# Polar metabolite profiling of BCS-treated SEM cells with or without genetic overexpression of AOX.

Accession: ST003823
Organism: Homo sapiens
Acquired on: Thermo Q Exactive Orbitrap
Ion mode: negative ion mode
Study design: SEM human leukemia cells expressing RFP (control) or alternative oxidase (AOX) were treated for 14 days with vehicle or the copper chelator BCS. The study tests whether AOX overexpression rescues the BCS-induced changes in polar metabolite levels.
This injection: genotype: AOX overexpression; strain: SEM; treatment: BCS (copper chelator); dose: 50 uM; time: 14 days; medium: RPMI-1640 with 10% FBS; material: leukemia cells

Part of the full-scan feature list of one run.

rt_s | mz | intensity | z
528 | 130.051 | 1.9e6 | -
530 | 94.980 | 3.6e6 | -
531 | 383.047 | 1.7e6 | 1
531 | 129.019 | 8.1e6 | -
533 | 138.020 | 3.3e6 | -
533 | 101.024 | 1.9e6 | -
533 | 89.024 | 1.4e6 | -
534 | 367.052 | 9.8e6 | -
534 | 375.037 | 5.4e6 | 1
534 | 393.048 | 2.2e6 | 1
534 | 374.041 | 1.7e6 | -
534 | 365.036 | 1.5e6 | 1
534 | 119.035 | 1.4e6 | -
536 | 391.032 | 1.4e6 | 1
536 | 189.004 | 2.1e6 | -
536 | 368.055 | 1.4e6 | -
539 | 359.043 | 2.9e7 | -
539 | 175.016 | 2.0e7 | -
539 | 358.046 | 8.6e6 | -
539 | 174.017 | 6.3e6 | -
539 | 86.000 | 1.6e6 | -
539 | 353.992 | 1.4e6 | -
540 | 124.007 | 1.3e7 | -
540 | 300.039 | 6.6e6 | -
540 | 406.008 | 3.1e6 | -
542 | 353.061 | 2.8e6 | -
542 | 253.002 | 2.0e6 | -
542 | 229.976 | 1.6e6 | -
543 | 116.007 | 3.6e6 | -
543 | 85.029 | 2.7e6 | -
543 | 86.000 | 2.6e6 | -
543 | 131.035 | 1.7e6 | -
545 | 175.025 | 3.4e9 | 1
545 | 351.057 | 9.4e7 | 1
545 | 115.003 | 8.1e7 | -
545 | 71.014 | 3.9e6 | -
545 | 178.032 | 3.5e6 | -
545 | 176.036 | 1.4e6 | -
546 | 177.029 | 4.0e7 | -
546 | 87.009 | 2.0e7 | -
548 | 175.031 | 1.7e7 | -
548 | 175.008 | 3.0e6 | -
548 | 176.020 | 1.9e6 | -
549 | 175.033 | 2.2e7 | -
549 | 113.024 | 5.5e6 | -
551 | 175.037 | 4.7e6 | -
551 | 99.009 | 3.0e6 | -
552 | 127.004 | 6.6e6 | -
552 | 86.000 | 2.4e6 | -
555 | 175.017 | 2.1e7 | 1
555 | 175.018 | 1.5e7 | 1
555 | 175.085 | 8.0e6 | -
555 | 373.039 | 6.7e6 | -
555 | 145.062 | 2.3e6 | -
556 | 331.072 | 3.6e6 | -
556 | 375.002 | 2.2e6 | 1
558 | 175.009 | 2.8e6 | -
558 | 112.988 | 2.1e6 | -
558 | 838.140 | 1.5e6 | -
561 | 111.009 | 3.4e6 | -
562 | 175.034 | 1.3e7 | -
564 | 394.965 | 1.4e7 | 1
564 | 174.964 | 3.2e6 | -
564 | 306.985 | 1.4e6 | -
565 | 360.046 | 3.7e6 | -
566 | 406.008 | 4.0e6 | 1
567 | 229.976 | 1.9e6 | -
567 | 182.009 | 1.4e6 | -
568 | 393.048 | 3.0e6 | 1
568 | 573.031 | 2.2e6 | 1
568 | 391.032 | 1.7e6 | -
569 | 375.038 | 4.3e6 | 1
569 | 309.018 | 1.5e6 | 1
570 | 367.052 | 1.0e7 | 1
570 | 129.019 | 8.8e6 | -
570 | 138.020 | 4.0e6 | -
570 | 396.998 | 1.4e6 | 1
577 | 394.965 | 1.2e7 | 1
578 | 277.943 | 2.9e6 | 1
579 | 146.046 | 5.8e7 | -
579 | 128.035 | 7.8e6 | -
579 | 152.060 | 1.5e6 | -
580 | 147.049 | 3.4e6 | 1
583 | 96.969 | 1.5e6 | -
585 | 94.980 | 3.2e6 | -
586 | 174.041 | 7.9e6 | -
589 | 394.965 | 6.7e6 | 1
589 | 96.969 | 4.4e6 | -
589 | 182.059 | 3.7e6 | 1
589 | 132.030 | 1.5e6 | -
590 | 244.059 | 2.3e6 | 1
591 | 137.041 | 1.5e6 | -
592 | 75.009 | 1.8e6 | -
595 | 87.009 | 3.7e6 | -
595 | 91.022 | 1.5e6 | -
598 | 503.054 | 2.2e7 | 1
598 | 304.061 | 8.0e6 | 1
598 | 506.058 | 4.5e6 | 1
598 | 94.980 | 3.4e6 | -
600 | 171.006 | 5.1e6 | 1
